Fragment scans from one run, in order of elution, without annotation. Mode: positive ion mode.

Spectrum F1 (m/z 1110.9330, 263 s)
m/z = 279.138 376.191 377.196 473.245 474.248 570.299 571.306 667.353 668.357 714.391 818.105 850.456 861.459 862.461
abundance = 0.29 0.90 0.19 1.00 0.29 0.65 0.21 0.67 0.26 0.19 0.19 0.16 0.74 0.38

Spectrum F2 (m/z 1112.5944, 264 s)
m/z = 195.115 279.138 376.191 377.195 473.245 474.247 570.298 571.300 667.353 668.355 861.459 862.464 863.467 1112.584
abundance = 0.16 0.25 0.78 0.17 0.98 0.24 0.56 0.20 0.81 0.35 1.00 0.51 0.16 0.69

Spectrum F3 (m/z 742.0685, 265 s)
m/z = 120.082 155.084 195.114 268.168 279.137 292.168 323.177 339.206 376.192 389.223 441.314 473.248 570.299 667.355
abundance = 0.57 0.55 0.49 0.33 0.83 0.37 0.47 0.41 1.00 0.50 0.32 0.74 0.55 0.70

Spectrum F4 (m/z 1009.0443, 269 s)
m/z = 126.057 173.094 195.116 217.139 233.131 261.127 279.137 302.154 318.148 433.212 696.379 940.522 941.028 941.526
abundance = 0.29 0.34 0.34 0.33 0.41 0.32 0.78 0.38 0.33 1.00 0.57 0.62 0.51 0.34

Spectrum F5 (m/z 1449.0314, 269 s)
m/z = 341.186 438.240 439.243 535.293 536.296 614.336 632.347 633.350 729.401 730.404 731.406 876.471 1259.014 1259.348
abundance = 0.06 0.25 0.06 0.38 0.12 0.14 0.27 0.09 1.00 0.41 0.11 0.11 0.07 0.06

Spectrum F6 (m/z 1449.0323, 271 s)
m/z = 420.229 438.240 535.294 536.296 614.336 632.347 633.351 729.401 730.403 731.406 876.472 877.476 1259.011 1259.350
abundance = 0.06 0.24 0.40 0.11 0.13 0.25 0.08 1.00 0.40 0.09 0.10 0.06 0.06 0.07

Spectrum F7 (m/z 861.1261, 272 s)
m/z = 195.116 217.137 279.137 302.153 323.175 376.191 473.243 570.298 575.304 667.353 668.359 696.379 697.384 764.405
abundance = 0.28 0.34 0.62 0.53 0.25 0.97 1.00 0.58 0.25 0.93 0.32 0.96 0.40 0.25

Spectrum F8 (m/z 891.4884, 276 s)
m/z = 227.105 230.116 296.201 326.176 331.165 395.268 455.270 475.225 583.331 584.335 626.359 707.415 725.425 726.429
abundance = 1.00 0.68 0.63 0.47 0.48 0.35 0.37 0.97 0.97 0.41 0.37 0.62 0.99 0.59

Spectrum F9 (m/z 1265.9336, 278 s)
m/z = 195.115 341.187 438.239 535.293 536.297 614.338 632.348 696.377 697.383 729.402 730.405 731.407 1018.544 1024.539
abundance = 0.13 0.14 0.45 0.60 0.17 0.28 0.37 0.40 0.15 1.00 0.49 0.14 0.16 0.17

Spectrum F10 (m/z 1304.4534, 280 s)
m/z = 195.115 302.154 438.237 535.294 536.295 575.304 614.332 632.351 729.399 730.407 850.453 851.454 1121.933 1172.625
abundance = 0.15 0.17 0.42 0.58 0.17 0.16 0.19 0.28 1.00 0.29 0.24 0.22 0.14 0.14

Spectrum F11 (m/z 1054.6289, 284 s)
m/z = 136.078 181.099 211.146 227.179 231.171 258.113 292.133 421.181 441.312 619.348 647.348 648.354 956.554 1054.631
abundance = 0.34 0.21 0.21 0.34 0.17 0.20 0.60 0.28 0.34 0.20 0.54 0.30 0.26 1.00

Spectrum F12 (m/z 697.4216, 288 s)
m/z = 86.097 110.074 129.104 136.078 185.168 267.138 268.141 310.219 352.228 380.223 381.226 451.291 479.289 480.298
abundance = 0.04 0.04 0.05 0.07 0.04 1.00 0.22 0.04 0.09 0.86 0.15 0.05 0.25 0.06

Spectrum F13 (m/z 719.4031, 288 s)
m/z = 86.097 110.072 136.077 184.076 200.955 267.135 473.284 586.364 587.368 614.349 632.370 701.403 719.400
abundance = 0.07 0.04 0.11 0.07 0.05 0.04 0.05 0.09 0.05 0.05 0.08 0.08 1.00

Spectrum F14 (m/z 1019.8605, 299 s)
m/z = 86.098 110.073 120.082 129.104 136.078 137.080 199.183 201.125 212.105 297.195 325.190 603.288 718.344 774.884
abundance = 0.24 0.15 0.62 0.25 1.00 0.14 0.25 0.12 0.25 0.20 0.18 0.14 0.14 0.17

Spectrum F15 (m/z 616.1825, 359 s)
m/z = 289.946 339.291 437.197 477.997 540.013 557.171 558.017 558.172 614.191 616.182
abundance = 0.03 0.05 0.04 0.03 0.05 0.25 0.04 0.13 0.10 1.00

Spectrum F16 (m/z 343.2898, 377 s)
m/z = 79.055 81.072 82.068 86.095 125.001 184.076 185.075 264.273 265.273
abundance = 0.06 0.05 0.05 0.08 0.16 1.00 0.06 0.48 0.10

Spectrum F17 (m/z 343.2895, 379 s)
m/z = 82.065 86.097 125.001 184.076 256.264 264.272 265.276 282.284
abundance = 0.05 0.13 0.22 1.00 0.04 0.52 0.10 0.08

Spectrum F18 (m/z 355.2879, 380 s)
m/z = 67.057 81.070 82.068 86.098 109.101 122.106 125.002 131.004 184.075 185.079 264.270 265.273 266.277
abundance = 0.05 0.05 0.04 0.17 0.04 0.08 0.41 0.05 1.00 0.08 0.62 0.41 0.05

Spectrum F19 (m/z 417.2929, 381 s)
m/z = 107.086 119.086 120.092 133.065 135.082 162.948 180.959 204.089 216.984 264.272 362.264 371.267 371.772 380.269
abundance = 0.09 1.00 0.09 0.06 0.13 0.09 0.12 0.07 0.05 0.11 0.08 0.16 0.08 0.05

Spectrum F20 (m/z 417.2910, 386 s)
m/z = 104.109 133.065 136.935 154.942 162.948 180.962 184.074 198.971 264.273 265.272 362.260 371.270 371.770 380.272
abundance = 0.09 1.00 0.08 0.09 0.19 0.14 0.14 0.15 0.29 0.12 0.20 0.15 0.15 0.08

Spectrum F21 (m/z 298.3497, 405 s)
m/z = 156.179 158.193 184.208 186.225 298.349
abundance = 0.03 0.15 0.02 0.09 1.00

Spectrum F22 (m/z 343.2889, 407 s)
m/z = 82.066 86.098 125.001 135.047 184.075 185.079 264.271 265.276
abundance = 0.04 0.06 0.21 0.03 1.00 0.06 0.61 0.12

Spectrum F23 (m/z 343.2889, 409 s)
m/z = 82.066 86.097 125.002 184.075 185.077 264.272 265.273
abundance = 0.04 0.13 0.22 1.00 0.06 0.53 0.12

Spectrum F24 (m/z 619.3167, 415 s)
m/z = 331.956 353.956 393.974 413.984 415.973 455.993 457.990 475.996 477.993 499.366 540.011 541.018 558.022 619.314
abundance = 0.03 0.03 0.07 0.05 0.05 0.09 0.02 0.12 0.19 0.05 0.43 0.03 0.14 1.00

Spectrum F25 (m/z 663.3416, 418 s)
m/z = 299.267 304.304 461.261 543.389 661.451 663.342
abundance = 0.03 0.03 0.02 0.08 0.15 1.00

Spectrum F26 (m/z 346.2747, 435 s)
m/z = 86.097 125.001 179.144 184.074 264.269 265.275 266.279 346.274
abundance = 0.04 0.20 0.23 0.72 0.35 0.27 0.11 1.00

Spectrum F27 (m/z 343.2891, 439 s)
m/z = 81.071 86.097 95.087 125.000 166.064 184.075 185.078 256.264 264.271 265.274 266.285 284.296
abundance = 0.03 0.11 0.04 0.20 0.04 1.00 0.04 0.03 0.77 0.10 0.06 0.07

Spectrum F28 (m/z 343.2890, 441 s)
m/z = 82.067 86.097 125.001 184.075 185.077 264.271 265.277 266.286
abundance = 0.04 0.09 0.24 1.00 0.04 0.48 0.10 0.05

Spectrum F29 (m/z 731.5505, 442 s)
m/z = 184.075 185.078 589.523 590.525 591.537
abundance = 1.00 0.06 0.28 0.10 0.07

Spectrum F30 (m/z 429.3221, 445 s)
m/z = 85.032 144.102 184.076 307.072 311.296 312.298 429.322
abundance = 0.06 0.06 0.07 0.04 0.18 0.06 1.00

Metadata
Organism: Homo sapiens
Mass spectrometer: maXis
Extract: methanol
Material: saliva
Time: time point 8
Title: SEED - Saliva Metabolomics
MassIVE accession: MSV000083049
